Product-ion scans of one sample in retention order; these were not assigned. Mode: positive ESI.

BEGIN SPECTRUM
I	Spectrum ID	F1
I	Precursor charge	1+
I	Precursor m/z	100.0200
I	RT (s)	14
# m/z | abundance
55.0547 | 0.023
56.0500 | 0.044
56.9652 | 0.072
58.9538 | 0.220
58.9982 | 0.687
59.9990 | 0.048
77.0086 | 0.470
78.0094 | 0.041
82.0139 | 1.000
83.0144 | 0.061
84.0808 | 0.021
95.0189 | 0.079
END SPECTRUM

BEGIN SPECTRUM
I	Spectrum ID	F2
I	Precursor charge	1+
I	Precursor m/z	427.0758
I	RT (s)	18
# m/z | abundance
98.9756 | 0.205
116.9858 | 0.053
143.0018 | 0.155
158.9966 | 0.279
161.0124 | 0.086
170.9969 | 0.147
177.0075 | 0.135
182.9971 | 0.072
189.0068 | 0.075
201.0066 | 0.389
219.0181 | 0.391
237.0286 | 0.165
243.0175 | 0.567
261.0285 | 0.508
279.0388 | 1.000
297.0486 | 0.198
307.0336 | 0.401
321.0492 | 0.410
END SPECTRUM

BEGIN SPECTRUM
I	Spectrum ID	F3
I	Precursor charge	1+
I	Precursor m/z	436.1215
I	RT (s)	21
# m/z | abundance
61.0157 | 0.028
70.0656 | 0.054
72.0812 | 0.041
82.9770 | 0.028
84.0808 | 0.042
110.0715 | 0.034
129.0663 | 0.028
169.0980 | 0.060
170.1009 | 0.038
201.0695 | 0.043
255.0356 | 0.030
365.8625 | 0.034
436.1227 | 1.000
END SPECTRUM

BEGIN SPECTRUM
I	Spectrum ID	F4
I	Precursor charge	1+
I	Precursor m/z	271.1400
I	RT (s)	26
# m/z | abundance
60.0562 | 0.099
70.0655 | 1.000
72.0812 | 0.260
84.0809 | 0.377
86.0969 | 0.116
100.0756 | 0.070
110.0714 | 0.229
112.0870 | 0.126
116.0708 | 0.078
123.0916 | 0.117
130.0975 | 0.218
152.0710 | 0.107
166.0863 | 0.760
174.8999 | 0.086
175.1191 | 0.218
212.0916 | 0.083
254.1128 | 0.112
271.1422 | 0.768
END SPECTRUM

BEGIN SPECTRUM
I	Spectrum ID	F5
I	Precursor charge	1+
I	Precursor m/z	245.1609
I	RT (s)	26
# m/z | abundance
70.0655 | 1.000
72.0812 | 0.546
84.0809 | 0.993
86.0966 | 0.373
100.0758 | 0.772
101.0599 | 0.290
115.0869 | 0.218
116.0703 | 0.347
118.0862 | 0.273
128.0818 | 0.267
129.1024 | 0.527
130.0860 | 0.304
147.1127 | 0.486
158.0925 | 0.437
175.1190 | 0.509
185.1283 | 0.106
186.1127 | 0.269
228.1343 | 0.222
END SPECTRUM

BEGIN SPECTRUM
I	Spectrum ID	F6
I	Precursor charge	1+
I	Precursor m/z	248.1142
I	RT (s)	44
# m/z | abundance
84.9598 | 0.147
131.9162 | 0.016
174.9001 | 0.062
192.9111 | 0.152
210.9218 | 0.067
215.0806 | 0.035
217.0955 | 0.029
218.1047 | 0.017
220.9055 | 0.032
224.9272 | 0.027
230.1038 | 0.197
248.1144 | 1.000
END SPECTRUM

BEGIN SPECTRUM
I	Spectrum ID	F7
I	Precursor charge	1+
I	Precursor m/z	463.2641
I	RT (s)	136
# m/z | abundance
70.0656 | 0.055
72.0815 | 0.073
86.0970 | 0.128
129.1037 | 0.068
165.0282 | 0.112
180.1195 | 0.054
191.8955 | 0.055
210.9121 | 0.057
233.0911 | 0.077
236.1371 | 0.085
242.8057 | 0.057
250.1169 | 0.077
321.1903 | 0.076
328.7266 | 0.069
333.1561 | 0.092
399.1813 | 0.061
463.2653 | 1.000
END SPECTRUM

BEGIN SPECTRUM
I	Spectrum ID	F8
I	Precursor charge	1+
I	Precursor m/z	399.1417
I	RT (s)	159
# m/z | abundance
56.9854 | 0.069
70.0655 | 0.300
86.0967 | 0.099
215.1391 | 0.080
399.1431 | 1.000
END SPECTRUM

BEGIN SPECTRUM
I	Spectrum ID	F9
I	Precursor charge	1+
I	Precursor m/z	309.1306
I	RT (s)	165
# m/z | abundance
86.0968 | 0.137
200.0841 | 0.064
227.1059 | 0.071
291.1205 | 0.399
309.1315 | 1.000
END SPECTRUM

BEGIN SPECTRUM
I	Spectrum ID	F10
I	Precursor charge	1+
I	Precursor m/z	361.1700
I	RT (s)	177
# m/z | abundance
86.0966 | 0.053
148.0735 | 0.336
149.0611 | 0.034
191.1158 | 0.056
218.0786 | 0.041
233.1263 | 0.062
234.1106 | 0.130
236.0895 | 0.051
325.1795 | 0.039
361.1670 | 1.000
END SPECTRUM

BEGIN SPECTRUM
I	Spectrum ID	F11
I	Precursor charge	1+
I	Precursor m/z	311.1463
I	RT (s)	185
# m/z | abundance
81.0702 | 0.049
93.0703 | 0.038
107.0854 | 0.056
119.0856 | 0.050
121.1018 | 0.035
125.0961 | 0.035
131.0857 | 0.058
133.1017 | 0.042
145.1016 | 0.035
155.0858 | 0.038
157.1016 | 0.047
159.1161 | 0.040
169.1016 | 0.039
181.1000 | 0.038
251.1792 | 0.046
275.1789 | 0.035
293.1707 | 0.055
311.1465 | 1.000
END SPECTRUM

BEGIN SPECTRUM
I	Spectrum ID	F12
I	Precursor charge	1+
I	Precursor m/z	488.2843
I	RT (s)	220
# m/z | abundance
110.0714 | 0.098
178.0976 | 0.274
180.1023 | 0.044
184.1085 | 0.081
196.1082 | 1.000
197.1119 | 0.052
345.1465 | 0.054
END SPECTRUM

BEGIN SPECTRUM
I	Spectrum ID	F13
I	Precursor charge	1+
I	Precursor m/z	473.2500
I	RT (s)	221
# m/z | abundance
58.9211 | 0.053
81.0701 | 0.107
101.0497 | 0.063
119.0856 | 0.075
135.1165 | 0.068
165.1030 | 0.071
180.1022 | 0.082
455.2402 | 0.103
473.2485 | 1.000
END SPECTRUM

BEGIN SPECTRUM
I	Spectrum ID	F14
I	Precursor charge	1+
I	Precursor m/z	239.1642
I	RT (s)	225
# m/z | abundance
93.0700 | 0.154
95.0857 | 0.263
97.0650 | 0.570
99.0806 | 0.245
105.0700 | 0.146
109.1014 | 0.184
113.0596 | 0.397
119.0859 | 0.287
125.0598 | 0.239
127.1118 | 0.240
133.1012 | 0.133
137.0959 | 0.160
161.1328 | 0.160
175.1483 | 0.206
179.1431 | 0.099
193.1590 | 0.970
221.1540 | 1.000
239.1606 | 0.657
END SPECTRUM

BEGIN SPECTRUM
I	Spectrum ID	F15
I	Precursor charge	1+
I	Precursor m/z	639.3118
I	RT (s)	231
# m/z | abundance
212.0660 | 0.683
224.0661 | 1.000
224.0879 | 0.037
225.0699 | 0.033
303.1022 | 0.021
337.1495 | 0.026
345.1555 | 1.000
346.1596 | 0.111
389.1455 | 0.457
390.1496 | 0.027
409.9370 | 0.020
470.2407 | 0.178
471.2410 | 0.023
514.2295 | 0.334
639.3143 | 0.086
END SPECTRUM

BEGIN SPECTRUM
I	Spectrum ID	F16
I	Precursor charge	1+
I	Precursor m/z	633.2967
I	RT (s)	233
# m/z | abundance
91.9119 | 0.191
224.0602 | 0.051
254.0702 | 0.058
383.1282 | 1.000
384.1307 | 0.059
401.1395 | 0.437
508.2141 | 0.346
581.8198 | 0.043
633.3001 | 0.202
END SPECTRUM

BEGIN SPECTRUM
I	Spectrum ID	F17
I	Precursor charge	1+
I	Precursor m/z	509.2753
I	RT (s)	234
# m/z | abundance
108.0811 | 0.023
126.0919 | 0.021
144.0809 | 0.298
168.1022 | 0.130
180.1021 | 1.000
181.1050 | 0.051
217.0975 | 0.100
293.1864 | 0.048
305.1848 | 0.036
END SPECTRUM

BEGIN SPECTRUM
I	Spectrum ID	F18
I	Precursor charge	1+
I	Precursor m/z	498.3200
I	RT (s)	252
# m/z | abundance
75.0266 | 1.000
92.0529 | 0.318
95.0857 | 0.045
157.1019 | 0.048
209.1329 | 0.178
227.1436 | 0.051
317.2264 | 0.145
335.2369 | 0.366
336.2388 | 0.047
353.2473 | 0.081
391.2633 | 0.103
409.2724 | 0.249
410.2753 | 0.042
426.2831 | 0.272
427.2854 | 0.217
444.2940 | 0.128
445.2957 | 0.044
455.2775 | 0.053
END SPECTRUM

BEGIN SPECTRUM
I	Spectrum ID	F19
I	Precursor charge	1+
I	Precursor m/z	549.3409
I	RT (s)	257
# m/z | abundance
227.1537 | 0.028
299.1751 | 0.407
300.1827 | 1.000
301.1870 | 0.111
424.2596 | 0.079
425.2672 | 0.092
426.2715 | 0.025
549.3411 | 0.255
END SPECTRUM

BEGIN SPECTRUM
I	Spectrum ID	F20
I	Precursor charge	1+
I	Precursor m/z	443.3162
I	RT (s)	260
# m/z | abundance
69.0703 | 0.559
81.0703 | 0.472
83.0859 | 0.143
93.0697 | 0.249
95.0857 | 0.351
107.0857 | 0.313
109.1013 | 1.000
119.0858 | 0.315
121.1015 | 0.297
135.1172 | 0.156
145.1016 | 0.343
157.1016 | 0.129
159.1170 | 0.320
173.0965 | 0.121
173.1324 | 0.129
187.1487 | 0.131
215.1438 | 0.122
425.3066 | 0.326
END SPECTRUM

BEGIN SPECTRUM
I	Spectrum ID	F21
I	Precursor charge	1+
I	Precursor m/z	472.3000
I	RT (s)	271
# m/z | abundance
180.1020 | 0.203
431.2769 | 1.000
432.2807 | 0.135
END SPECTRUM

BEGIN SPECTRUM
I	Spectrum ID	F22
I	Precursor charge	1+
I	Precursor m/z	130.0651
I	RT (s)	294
# m/z | abundance
71.9302 | 0.010
72.9376 | 0.021
74.0969 | 0.010
77.9991 | 0.067
84.0811 | 0.014
86.0063 | 0.052
87.0042 | 0.411
88.0759 | 0.034
88.9321 | 0.011
88.9528 | 0.079
91.0544 | 0.020
96.0094 | 0.023
103.0543 | 0.017
107.9507 | 0.013
111.9684 | 0.009
113.9640 | 0.175
128.0623 | 0.017
130.0653 | 1.000
END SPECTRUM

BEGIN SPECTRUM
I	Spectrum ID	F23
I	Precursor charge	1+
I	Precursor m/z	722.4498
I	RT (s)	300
# m/z | abundance
127.0344 | 0.030
168.1027 | 0.109
180.1021 | 1.000
192.8293 | 0.028
242.0179 | 0.026
252.8202 | 0.029
305.1855 | 0.266
430.2692 | 0.369
431.2787 | 0.045
681.5150 | 0.036
END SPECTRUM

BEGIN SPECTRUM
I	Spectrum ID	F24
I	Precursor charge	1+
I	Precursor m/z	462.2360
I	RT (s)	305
# m/z | abundance
107.0857 | 0.015
109.1012 | 0.016
146.0577 | 0.117
147.0653 | 0.016
149.0965 | 0.023
188.0682 | 0.018
203.0559 | 0.019
216.0634 | 0.163
217.0694 | 0.019
269.1628 | 0.352
270.1644 | 0.053
281.1613 | 0.049
309.1572 | 0.103
337.1525 | 0.264
338.1573 | 0.074
339.1656 | 0.016
434.2429 | 0.021
462.2368 | 1.000
END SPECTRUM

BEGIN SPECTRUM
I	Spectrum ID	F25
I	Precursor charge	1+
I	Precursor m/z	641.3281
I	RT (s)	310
# m/z | abundance
202.0842 | 0.022
212.0661 | 0.364
213.0695 | 0.020
224.0662 | 1.000
225.0697 | 0.055
315.1677 | 0.172
337.1501 | 0.675
338.1522 | 0.045
349.1511 | 0.085
END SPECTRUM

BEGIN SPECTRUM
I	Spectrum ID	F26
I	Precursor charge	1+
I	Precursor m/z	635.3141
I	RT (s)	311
# m/z | abundance
164.0477 | 0.061
180.1020 | 0.063
224.0598 | 0.188
242.0702 | 0.079
254.0711 | 0.057
331.1373 | 0.233
343.1430 | 0.126
349.1441 | 1.000
350.1478 | 0.091
361.1441 | 0.052
367.1544 | 0.312
368.1574 | 0.021
385.1451 | 0.104
456.2168 | 0.076
510.2295 | 0.126
635.3156 | 0.025
END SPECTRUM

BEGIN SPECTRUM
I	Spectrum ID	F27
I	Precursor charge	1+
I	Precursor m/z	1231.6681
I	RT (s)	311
# m/z | abundance
74.9242 | 0.020
91.9107 | 0.027
224.0605 | 0.111
331.1331 | 0.093
349.1441 | 1.000
367.1548 | 0.284
385.1453 | 0.043
456.2185 | 0.041
494.1716 | 0.025
510.2278 | 0.094
512.4279 | 0.021
558.0306 | 0.020
661.7030 | 0.026
894.8261 | 0.025
1106.2074 | 0.025
END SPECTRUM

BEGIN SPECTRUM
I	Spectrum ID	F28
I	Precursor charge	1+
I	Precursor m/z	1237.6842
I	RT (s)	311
# m/z | abundance
148.0735 | 0.155
196.8982 | 0.023
202.0839 | 0.784
203.0857 | 0.023
212.0668 | 0.179
224.0661 | 1.000
225.0702 | 0.028
280.7267 | 0.022
315.1676 | 0.981
316.1711 | 0.034
327.1671 | 0.190
337.1497 | 0.570
349.1506 | 0.048
402.3084 | 0.022
619.3479 | 0.086
641.3239 | 0.033
END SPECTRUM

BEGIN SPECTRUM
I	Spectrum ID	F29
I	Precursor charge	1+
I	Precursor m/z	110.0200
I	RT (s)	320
# m/z | abundance
67.0547 | 0.116
72.9375 | 0.039
77.9990 | 0.113
81.0702 | 0.031
86.0066 | 0.025
87.0042 | 1.000
88.0043 | 0.071
96.0094 | 0.083
97.0097 | 0.027
END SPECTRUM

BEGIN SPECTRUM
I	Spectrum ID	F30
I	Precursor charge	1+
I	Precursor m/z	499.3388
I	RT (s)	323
# m/z | abundance
51.0283 | 0.055
95.0857 | 0.102
120.0790 | 0.056
123.1162 | 0.092
307.1654 | 0.070
427.3188 | 0.130
428.3252 | 0.108
499.3439 | 1.000
END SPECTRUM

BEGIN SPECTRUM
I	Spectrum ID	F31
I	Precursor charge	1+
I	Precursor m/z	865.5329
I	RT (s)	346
# m/z | abundance
80.9481 | 1.000
437.2639 | 0.125
473.2408 | 0.232
474.2426 | 0.025
END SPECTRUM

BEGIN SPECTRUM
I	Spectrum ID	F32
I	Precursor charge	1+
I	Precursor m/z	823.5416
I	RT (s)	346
# m/z | abundance
128.8473 | 0.034
194.2067 | 0.040
395.2245 | 0.071
413.2368 | 0.473
431.2480 | 0.770
432.2524 | 0.068
449.2581 | 1.000
450.2593 | 0.049
467.2666 | 0.086
604.1135 | 0.038
734.0446 | 0.044
END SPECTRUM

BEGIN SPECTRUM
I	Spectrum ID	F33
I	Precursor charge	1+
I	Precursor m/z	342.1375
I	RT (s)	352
# m/z | abundance
81.0700 | 0.038
85.0649 | 0.035
93.0702 | 0.049
143.0320 | 0.035
147.1169 | 0.037
149.1325 | 0.039
171.0329 | 0.081
189.0431 | 0.254
189.1648 | 0.039
201.0438 | 0.067
301.1113 | 0.221
319.1216 | 1.000
337.1319 | 0.246
END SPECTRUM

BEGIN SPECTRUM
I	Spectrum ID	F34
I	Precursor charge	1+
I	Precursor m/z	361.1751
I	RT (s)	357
# m/z | abundance
89.0018 | 0.053
137.0596 | 0.787
321.1825 | 0.337
343.1591 | 0.074
361.1755 | 1.000
END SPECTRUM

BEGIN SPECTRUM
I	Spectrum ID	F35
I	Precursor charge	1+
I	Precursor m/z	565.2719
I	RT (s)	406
# m/z | abundance
64.9779 | 0.161
90.9767 | 0.092
158.9646 | 0.369
377.6744 | 0.083
429.2983 | 1.000
END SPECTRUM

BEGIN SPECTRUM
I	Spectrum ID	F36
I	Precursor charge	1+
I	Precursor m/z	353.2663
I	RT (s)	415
# m/z | abundance
80.9485 | 0.100
90.9770 | 0.105
244.0264 | 0.031
353.2668 | 1.000
END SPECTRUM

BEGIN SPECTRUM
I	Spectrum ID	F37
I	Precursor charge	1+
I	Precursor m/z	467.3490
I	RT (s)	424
# m/z | abundance
58.9849 | 0.041
64.9780 | 0.103
100.8865 | 0.049
367.2616 | 0.323
467.3497 | 1.000
END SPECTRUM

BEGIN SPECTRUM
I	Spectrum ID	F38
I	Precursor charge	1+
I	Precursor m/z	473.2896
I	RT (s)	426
# m/z | abundance
64.9778 | 0.521
79.1003 | 0.049
90.8977 | 0.046
149.0210 | 0.050
187.1117 | 1.000
188.1159 | 0.084
200.9522 | 0.265
414.2374 | 0.065
418.2030 | 0.069
471.1296 | 0.062
END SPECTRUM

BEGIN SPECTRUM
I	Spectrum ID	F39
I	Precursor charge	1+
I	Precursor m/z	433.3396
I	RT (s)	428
# m/z | abundance
90.9769 | 0.083
179.0701 | 0.375
216.2535 | 0.075
325.9057 | 0.074
347.8208 | 0.080
433.3393 | 1.000
END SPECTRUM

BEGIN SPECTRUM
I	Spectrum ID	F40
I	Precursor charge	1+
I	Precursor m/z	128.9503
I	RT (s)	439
# m/z | abundance
55.0550 | 0.041
74.0592 | 0.055
76.0355 | 0.048
77.0016 | 0.071
84.0001 | 0.049
85.0070 | 0.454
86.0065 | 1.000
88.0760 | 0.221
94.0127 | 0.059
95.0121 | 0.075
111.9687 | 0.324
128.9530 | 0.104
END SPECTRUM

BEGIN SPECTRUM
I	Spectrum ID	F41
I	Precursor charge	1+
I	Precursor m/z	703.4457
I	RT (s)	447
# m/z | abundance
50.0158 | 0.041
70.0655 | 0.709
90.9769 | 0.102
91.9104 | 0.055
146.9913 | 0.069
229.1552 | 1.000
END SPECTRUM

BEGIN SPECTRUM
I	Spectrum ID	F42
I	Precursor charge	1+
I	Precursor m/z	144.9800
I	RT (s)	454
# m/z | abundance
62.9295 | 0.192
103.9556 | 0.131
121.9663 | 1.000
144.9823 | 0.053
END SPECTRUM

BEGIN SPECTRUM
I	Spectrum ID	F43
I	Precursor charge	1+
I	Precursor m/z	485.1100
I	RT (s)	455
# m/z | abundance
51.9735 | 0.033
52.0471 | 0.036
60.0771 | 0.046
63.9776 | 0.038
64.9779 | 0.043
70.9921 | 0.036
96.9136 | 0.042
106.9764 | 0.043
485.1133 | 1.000
END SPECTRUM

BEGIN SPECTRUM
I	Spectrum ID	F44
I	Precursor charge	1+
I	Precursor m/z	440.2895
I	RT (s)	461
# m/z | abundance
90.9770 | 0.157
121.1010 | 0.061
158.9645 | 0.120
277.2132 | 0.278
440.2830 | 1.000
END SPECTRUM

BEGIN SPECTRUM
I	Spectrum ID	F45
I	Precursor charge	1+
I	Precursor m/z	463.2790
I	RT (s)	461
# m/z | abundance
62.0085 | 0.052
91.9127 | 0.077
269.0456 | 0.067
299.1953 | 0.325
463.2790 | 1.000
END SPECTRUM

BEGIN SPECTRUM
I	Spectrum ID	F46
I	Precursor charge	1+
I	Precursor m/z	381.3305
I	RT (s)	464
# m/z | abundance
116.0662 | 0.059
124.1351 | 0.054
129.0480 | 0.276
145.0427 | 0.262
320.2844 | 0.077
324.8970 | 0.072
341.2444 | 0.124
341.3162 | 0.061
381.3304 | 1.000
END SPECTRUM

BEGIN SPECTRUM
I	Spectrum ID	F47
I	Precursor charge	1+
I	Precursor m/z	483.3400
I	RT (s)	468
# m/z | abundance
50.0125 | 0.311
56.9781 | 0.330
64.9778 | 0.772
66.0524 | 0.359
90.9768 | 0.525
91.9140 | 0.549
97.9111 | 0.377
103.8862 | 0.360
185.9789 | 0.531
221.0800 | 0.498
235.2013 | 0.438
255.1260 | 0.476
383.2920 | 1.000
458.0356 | 0.500
END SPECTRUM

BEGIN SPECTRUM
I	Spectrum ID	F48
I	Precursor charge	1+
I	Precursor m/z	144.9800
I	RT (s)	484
# m/z | abundance
62.9295 | 0.198
103.9557 | 0.124
121.9663 | 1.000
144.9823 | 0.061
END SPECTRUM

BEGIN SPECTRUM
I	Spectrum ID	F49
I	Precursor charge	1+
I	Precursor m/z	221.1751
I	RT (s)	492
# m/z | abundance
58.0657 | 0.059
72.9375 | 0.087
81.0188 | 0.529
94.0265 | 0.298
95.8816 | 0.060
113.9634 | 0.063
138.9590 | 0.381
156.9696 | 1.000
178.1206 | 0.063
END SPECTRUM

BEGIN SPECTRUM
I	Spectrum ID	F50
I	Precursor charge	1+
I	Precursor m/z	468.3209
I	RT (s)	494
# m/z | abundance
53.0666 | 0.014
80.9478 | 0.018
154.2031 | 0.018
159.8980 | 0.019
172.0498 | 0.076
173.0574 | 0.032
187.0369 | 0.037
213.0880 | 0.039
319.2609 | 0.200
468.3209 | 1.000
END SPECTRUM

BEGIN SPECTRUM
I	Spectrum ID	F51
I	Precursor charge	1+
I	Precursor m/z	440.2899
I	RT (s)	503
# m/z | abundance
90.9767 | 0.277
109.1010 | 0.065
172.0501 | 0.072
181.0013 | 0.053
291.2296 | 0.294
326.7402 | 0.047
440.2868 | 1.000
END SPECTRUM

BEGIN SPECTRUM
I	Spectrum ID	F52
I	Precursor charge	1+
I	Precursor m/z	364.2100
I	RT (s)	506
# m/z | abundance
251.0806 | 0.066
252.0900 | 0.068
253.0974 | 0.056
265.0973 | 1.000
266.1000 | 0.088
364.2142 | 0.156
END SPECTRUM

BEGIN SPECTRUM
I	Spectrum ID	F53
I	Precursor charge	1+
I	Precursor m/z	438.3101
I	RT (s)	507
# m/z | abundance
90.9772 | 0.071
171.8947 | 0.060
226.0443 | 0.081
289.2500 | 0.111
303.2657 | 0.275
369.2835 | 0.060
438.3102 | 1.000
END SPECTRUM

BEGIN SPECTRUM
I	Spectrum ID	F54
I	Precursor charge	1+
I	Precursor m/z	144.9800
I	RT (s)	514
# m/z | abundance
62.9295 | 0.188
103.9557 | 0.119
121.9662 | 1.000
144.9823 | 0.060
END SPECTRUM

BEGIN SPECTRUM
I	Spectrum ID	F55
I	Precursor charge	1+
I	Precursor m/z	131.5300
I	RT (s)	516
# m/z | abundance
77.9990 | 0.037
78.9992 | 0.032
87.0042 | 0.412
88.0044 | 1.000
89.0020 | 0.221
90.9767 | 0.038
91.0544 | 0.025
96.0094 | 0.038
97.0096 | 0.475
98.0073 | 0.122
100.0145 | 0.039
111.0205 | 0.040
113.9638 | 0.170
115.9641 | 0.228
116.9721 | 0.031
117.9595 | 0.048
END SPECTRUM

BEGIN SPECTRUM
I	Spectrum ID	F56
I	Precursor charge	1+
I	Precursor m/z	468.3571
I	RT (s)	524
# m/z | abundance
71.0271 | 0.043
71.9185 | 0.038
84.8944 | 0.041
90.9720 | 0.048
186.0656 | 0.103
193.8957 | 0.042
305.2820 | 0.095
314.1206 | 0.043
468.3583 | 1.000
END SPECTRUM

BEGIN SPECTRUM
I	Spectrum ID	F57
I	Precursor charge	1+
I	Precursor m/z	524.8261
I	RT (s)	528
# m/z | abundance
60.8926 | 0.065
64.0690 | 0.073
178.1859 | 0.070
184.8895 | 1.000
202.0083 | 0.068
227.0830 | 0.068
252.8761 | 0.621
320.8653 | 0.321
END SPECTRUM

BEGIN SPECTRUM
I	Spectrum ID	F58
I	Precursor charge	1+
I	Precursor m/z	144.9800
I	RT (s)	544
# m/z | abundance
62.9295 | 0.197
103.9557 | 0.129
121.9662 | 1.000
144.9822 | 0.058
END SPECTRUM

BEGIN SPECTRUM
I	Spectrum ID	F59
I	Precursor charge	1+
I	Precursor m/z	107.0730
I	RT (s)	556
# m/z | abundance
80.0493 | 0.053
91.9125 | 0.063
92.0497 | 0.094
107.0730 | 1.000
END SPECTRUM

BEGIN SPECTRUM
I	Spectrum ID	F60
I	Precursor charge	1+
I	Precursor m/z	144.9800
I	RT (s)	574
# m/z | abundance
62.9295 | 0.198
103.9557 | 0.134
121.9663 | 1.000
144.9823 | 0.060
END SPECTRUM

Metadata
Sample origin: Rattus norvegicus
Mass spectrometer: Q Exactive
Study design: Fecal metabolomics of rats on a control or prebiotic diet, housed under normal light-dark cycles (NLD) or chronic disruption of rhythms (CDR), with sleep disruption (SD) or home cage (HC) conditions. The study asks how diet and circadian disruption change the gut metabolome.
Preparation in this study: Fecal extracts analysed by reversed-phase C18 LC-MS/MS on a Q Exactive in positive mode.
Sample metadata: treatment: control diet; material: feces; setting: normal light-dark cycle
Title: ONR Primary - Rat - fecal
